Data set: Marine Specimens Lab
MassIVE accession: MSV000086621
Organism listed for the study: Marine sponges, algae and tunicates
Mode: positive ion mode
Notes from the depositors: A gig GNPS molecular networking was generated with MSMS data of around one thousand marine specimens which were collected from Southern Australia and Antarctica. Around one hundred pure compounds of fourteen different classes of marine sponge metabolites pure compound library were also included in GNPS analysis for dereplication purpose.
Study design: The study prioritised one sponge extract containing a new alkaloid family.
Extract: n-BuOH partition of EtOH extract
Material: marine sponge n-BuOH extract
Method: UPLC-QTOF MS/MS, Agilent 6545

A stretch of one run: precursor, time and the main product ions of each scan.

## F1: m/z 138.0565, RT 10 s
|Product m/z|Relative|
|---:|---:|
|52.033|507|
|53.037|365|
|54.042|235|
|55.934|350|
|60.987|999|
|65.040|377|
|66.034|734|
|67.053|201|
|78.033|873|
|79.041|475|
|80.046|189|
|81.936|327|
|92.049|405|
|94.066|278|

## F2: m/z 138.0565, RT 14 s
|Product m/z|Relative|
|---:|---:|
|51.022|390|
|52.030|540|
|53.040|177|
|55.934|999|
|60.986|789|
|65.044|156|
|66.032|155|
|78.033|470|
|79.041|402|
|80.047|234|
|81.936|271|
|92.055|194|
|93.056|261|
|94.064|239|

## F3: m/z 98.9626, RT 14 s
|Product m/z|Relative|
|---:|---:|
|55.934|999|
|56.934|109|
|56.966|309|
|57.935|168|
|58.066|318|
|58.952|65|
|71.931|225|
|72.937|723|
|74.920|36|

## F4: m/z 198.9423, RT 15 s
|Product m/z|Relative|
|---:|---:|
|56.964|131|
|57.932|74|
|64.971|45|
|68.033|43|
|68.982|60|
|72.936|132|
|80.951|140|
|81.920|66|
|81.947|38|
|84.959|999|
|86.960|58|
|109.871|48|
|110.957|65|
|112.896|70|

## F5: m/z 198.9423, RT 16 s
|Product m/z|Relative|
|---:|---:|
|59.928|190|
|68.049|129|
|70.064|862|
|84.959|999|
|100.934|288|
|111.873|122|
|125.974|70|
|143.053|173|

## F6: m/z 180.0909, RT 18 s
|Product m/z|Relative|
|---:|---:|
|52.984|122|
|53.008|153|
|54.999|130|
|56.019|999|
|66.997|853|
|67.979|174|
|69.012|707|
|83.029|109|
|94.002|264|
|106.031|130|
|108.990|133|
|121.053|284|
|138.026|195|
|163.021|171|

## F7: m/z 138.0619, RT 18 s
|Product m/z|Relative|
|---:|---:|
|50.993|628|
|52.001|535|
|53.009|473|
|56.019|666|
|59.924|258|
|60.920|660|
|60.954|329|
|65.005|299|
|78.000|999|
|79.009|252|
|81.996|178|
|84.047|389|
|92.012|286|
|94.032|407|

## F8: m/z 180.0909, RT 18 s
|Product m/z|Relative|
|---:|---:|
|54.017|133|
|55.039|176|
|56.034|999|
|67.009|256|
|68.013|151|
|69.023|451|
|77.014|208|
|79.030|173|
|82.038|138|
|94.011|173|
|106.033|530|
|120.043|339|
|121.052|616|
|138.027|275|

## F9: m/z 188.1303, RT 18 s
|Product m/z|Relative|
|---:|---:|
|55.001|122|
|55.917|66|
|57.016|95|
|58.048|999|
|59.055|94|
|60.064|176|
|70.044|63|
|73.004|144|
|75.022|63|
|82.040|59|
|85.004|58|
|114.058|201|
|128.064|68|
|160.046|159|

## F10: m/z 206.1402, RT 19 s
|Product m/z|Relative|
|---:|---:|
|55.038|141|
|58.047|999|
|60.063|297|
|61.009|116|
|62.970|416|
|67.036|135|
|91.025|125|
|93.030|130|
|96.050|130|
|121.050|385|
|134.018|115|
|134.054|130|
|134.986|115|
|142.019|134|

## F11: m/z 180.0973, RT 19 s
|Product m/z|Relative|
|---:|---:|
|56.032|370|
|65.018|78|
|69.024|215|
|77.013|146|
|79.029|220|
|80.026|105|
|93.029|83|
|106.032|654|
|118.027|67|
|119.041|73|
|120.042|268|
|121.049|999|
|122.055|158|
|134.053|110|

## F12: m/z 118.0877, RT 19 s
|Product m/z|Relative|
|---:|---:|
|51.008|188|
|52.001|26|
|52.017|34|
|53.022|80|
|55.917|79|
|58.047|999|
|59.052|52|
|65.020|121|
|72.915|197|
|77.015|648|
|79.029|26|
|87.879|29|
|92.023|22|
|106.033|35|
